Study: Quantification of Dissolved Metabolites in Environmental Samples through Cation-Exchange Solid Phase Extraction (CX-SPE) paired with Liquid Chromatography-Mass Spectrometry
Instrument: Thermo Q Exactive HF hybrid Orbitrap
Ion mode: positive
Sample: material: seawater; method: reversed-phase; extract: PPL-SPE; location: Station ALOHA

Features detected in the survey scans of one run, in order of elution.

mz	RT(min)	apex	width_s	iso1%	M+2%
462.243	11.04	1.1e5	3	-	-
255.211	11.05	1.9e5	4	23	-
325.238	11.05	6.8e4	5	-	-
421.217	11.05	6.1e4	3	-	-
330.337	11.05	1.6e5	3	16	-
301.216	11.05	7.1e4	4	-	-
393.305	11.06	1.1e5	4	23	-
271.206	11.06	7.9e4	5	-	-
106.029	11.07	9.2e4	123	-	-
94.546	11.07	1.3e5	9	-	-
414.304	11.07	8.2e4	8	-	-
496.306	11.10	9.6e4	7	-	-
102.027	11.14	5.8e4	5	-	-
114.017	11.14	2.8e5	340	-	-
452.280	11.15	1.9e5	7	-	-
102.092	11.15	1.5e5	2	-	-
408.254	11.17	3.3e5	7	26	-
307.294	11.17	1.5e5	9	-	-
209.077	11.18	1.3e5	6	-	-
184.038	11.19	7.0e4	181	-	-
124.041	11.20	9.8e4	9	-	-
102.092	11.20	1.8e5	4	-	-
209.077	11.22	1.4e5	4	-	-
364.228	11.23	2.2e5	3	31	-
414.304	11.24	9.8e4	5	-	-
299.258	11.25	3.1e5	7	21	-
124.041	11.25	9.6e4	6	-	-
130.522	11.25	6.2e4	39	-	-
540.448	11.25	6.0e4	3	-	-
301.217	11.26	2.0e5	3	26	-
102.092	11.27	1.7e5	11	-	-
496.422	11.27	1.2e5	4	31	-
165.070	11.27	6.6e4	257	-	-
247.013	11.27	6.5e4	299	-	-
111.021	11.29	3.5e5	11	-	-
452.395	11.29	2.3e5	4	-	-
209.077	11.30	1.3e5	17	-	-
124.042	11.31	8.4e4	6	-	-
222.549	11.31	6.0e4	4	-	-
95.050	11.32	2.4e5	10	-	-
391.342	11.32	7.0e4	4	-	-
409.372	11.32	6.5e4	4	-	-
418.317	11.32	6.3e4	5	-	-
309.908	11.33	8.2e4	121	-	-
395.241	11.33	1.5e5	5	25	-
408.369	11.34	2.7e5	4	-	-
364.343	11.36	1.7e5	4	25	-
303.232	11.37	4.1e5	3	20	-
188.564	11.37	4.1e5	19	-	-
348.290	11.37	1.6e5	3	21	-
247.133	11.37	1.3e5	5	16	-
320.259	11.37	1.1e5	3	-	-
124.041	11.37	9.1e4	6	-	-
327.253	11.38	3.2e5	6	20	-
338.285	11.38	6.0e4	26	-	-
95.050	11.38	2.3e5	9	-	-
263.237	11.38	6.1e4	7	-	-
95.044	11.39	1.7e5	360	-	-
403.233	11.40	2.2e5	3	25	-
91.030	11.40	1.3e5	30	-	-
448.291	11.40	7.2e4	3	-	-
425.215	11.41	6.6e4	3	-	-
340.264	11.41	1.9e5	3	27	-
102.041	11.43	6.5e4	9	-	-
188.564	11.45	3.5e5	11	-	-
257.227	11.45	1.3e5	3	-	-
124.042	11.45	8.9e4	2	-	-
253.146	11.47	6.2e4	4	-	-
102.092	11.47	1.6e5	5	-	-
281.248	11.47	6.1e4	10	-	-
331.285	11.49	9.8e4	3	-	-
246.659	11.49	2.5e5	4	28	-
226.146	11.49	1.9e5	3	26	-
415.237	11.49	6.2e4	3	-	-
181.015	11.51	6.1e4	8	-	-
111.021	11.54	3.6e5	12	-	-
280.264	11.54	8.3e4	3	-	-
102.092	11.55	1.7e5	3	-	-
95.050	11.56	2.1e5	3	-	-
103.038	11.57	1.2e5	17	-	-
386.125	11.58	6.2e4	3	-	-
256.264	11.59	4.1e5	3	17	-
111.021	11.59	3.5e5	6	-	-
102.092	11.59	1.6e5	2	-	-
124.041	11.60	9.3e4	10	-	-
285.222	11.61	2.6e5	7	24	-
209.077	11.61	1.3e5	5	-	-
188.564	11.62	3.2e5	3	-	-
336.326	11.62	9.2e4	3	-	-
102.092	11.62	1.6e5	2	-	-
95.050	11.66	2.3e5	8	-	-
270.279	11.69	3.9e5	3	22	-
124.041	11.69	9.1e4	6	-	-
282.279	11.70	7.1e4	4	-	-
181.014	11.71	6.4e4	4	-	-
305.248	11.73	1.4e5	5	-	-
124.041	11.73	8.4e4	6	-	-
476.280	11.73	8.1e4	8	-	-
102.092	11.73	1.7e5	5	-	-
181.014	11.74	6.0e4	3	-	-
209.077	11.74	1.2e5	11	-	-
116.015	11.75	1.2e5	249	-	-
188.564	11.76	3.3e5	12	-	-
297.083	11.78	8.8e4	2	-	-
463.131	11.78	2.8e5	3	30	21
508.189	11.78	8.4e4	3	31	-
371.102	11.78	8.1e4	3	-	-
480.158	11.79	3.2e5	3	28	22
485.113	11.79	1.3e5	3	26	-
91.030	11.79	1.3e5	10	-	-
445.121	11.79	1.3e5	3	27	-
223.064	11.79	8.7e4	3	-	-
181.015	11.80	6.3e4	6	-	-
95.050	11.81	2.1e5	9	-	-
265.253	11.82	9.1e4	4	23	-
283.263	11.82	3.9e5	3	20	-
420.290	11.83	9.5e4	4	33	-
124.041	11.85	9.6e4	7	-	-
102.092	11.86	1.6e5	10	-	-
95.050	11.87	2.1e5	4	-	-
171.138	11.88	2.8e5	3	12	-
403.306	11.88	2.2e5	3	25	-
448.364	11.88	1.8e5	3	27	-
199.014	11.89	6.8e4	286	-	-
188.564	11.90	3.3e5	4	-	-
278.910	11.91	1.0e5	167	-	-
282.280	11.93	3.2e5	5	19	-
188.564	11.93	2.9e5	2	-	-
95.050	11.94	1.9e5	3	-	-
124.041	11.94	8.8e4	6	-	-
270.279	11.95	1.3e5	4	16	-
352.321	11.95	1.5e5	4	23	-
123.545	11.95	1.4e5	210	-	-
181.014	11.96	6.0e4	2	-	-
213.983	11.97	1.4e5	506	-	-
326.306	11.97	8.9e4	3	-	-
188.564	11.98	4.0e5	4	-	-
91.030	11.98	1.4e5	15	-	-
102.092	11.98	1.7e5	3	-	-
209.077	11.99	1.3e5	11	-	-
181.015	11.99	7.3e4	4	-	-
377.248	12.00	1.6e5	3	21	-
353.121	12.01	6.8e4	3	-	-
423.244	12.03	7.5e4	4	43	-
109.522	12.04	1.1e5	219	-	-
124.041	12.04	9.0e4	7	-	-
94.547	12.04	6.9e4	5	-	-
181.014	12.04	6.3e4	2	-	-
188.564	12.06	3.6e5	2	-	-
324.843	12.06	5.8e4	16	-	-
406.217	12.06	5.5e5	5	30	-
143.011	12.07	2.8e5	474	-	-
451.275	12.07	1.5e5	6	34	-
225.030	12.07	2.7e5	495	-	-
188.563	12.09	2.9e5	1	-	-
95.050	12.09	1.9e5	10	-	-
356.316	12.09	1.2e5	3	-	-
310.311	12.10	9.3e4	15	-	-
359.316	12.10	1.2e5	4	26	-
111.021	12.11	3.8e5	30	-	-
260.675	12.11	3.6e5	3	32	-
240.162	12.11	2.9e5	3	-	-
443.269	12.11	9.4e4	4	-	-
181.015	12.11	7.5e4	6	-	-
367.246	12.11	6.5e4	3	-	-
102.092	12.11	1.8e5	8	-	-
124.041	12.12	9.3e4	4	-	-
240.663	12.12	8.5e4	3	-	-
95.050	12.15	1.7e5	4	-	-
188.564	12.16	3.4e5	4	-	-
479.096	12.16	1.5e5	10	36	-
196.017	12.19	3.8e5	438	-	-
188.564	12.19	3.1e5	2	-	-
200.008	12.19	2.9e5	483	-	-
102.092	12.19	1.6e5	2	-	-
308.295	12.19	1.2e5	4	-	-
354.337	12.21	1.3e5	6	20	-
224.012	12.21	1.1e5	167	-	-
209.077	12.22	1.4e5	23	-	-
102.092	12.23	1.8e5	8	-	-
91.030	12.23	1.3e5	2	-	-
124.041	12.23	8.8e4	7	-	-
181.014	12.23	6.8e4	4	-	-
505.390	12.24	1.0e5	2	44	-
520.313	12.24	7.1e4	6	-	-
288.039	12.24	6.4e4	221	-	-
222.555	12.24	6.2e4	3	-	-
384.326	12.24	9.8e4	3	26	-
271.275	12.25	3.8e5	3	-	-
188.564	12.25	3.3e5	6	-	-
95.050	12.25	1.9e5	15	-	-
263.612	12.25	6.7e4	3	-	-
428.199	12.25	6.0e4	4	-	-
451.275	12.26	5.2e5	3	31	-
427.369	12.26	1.3e5	3	36	-
423.244	12.26	1.0e5	4	36	-
272.278	12.26	6.1e4	4	-	-
181.014	12.27	7.9e4	4	-	-
479.096	12.29	2.2e5	5	35	18
124.041	12.30	1.0e5	4	-	-
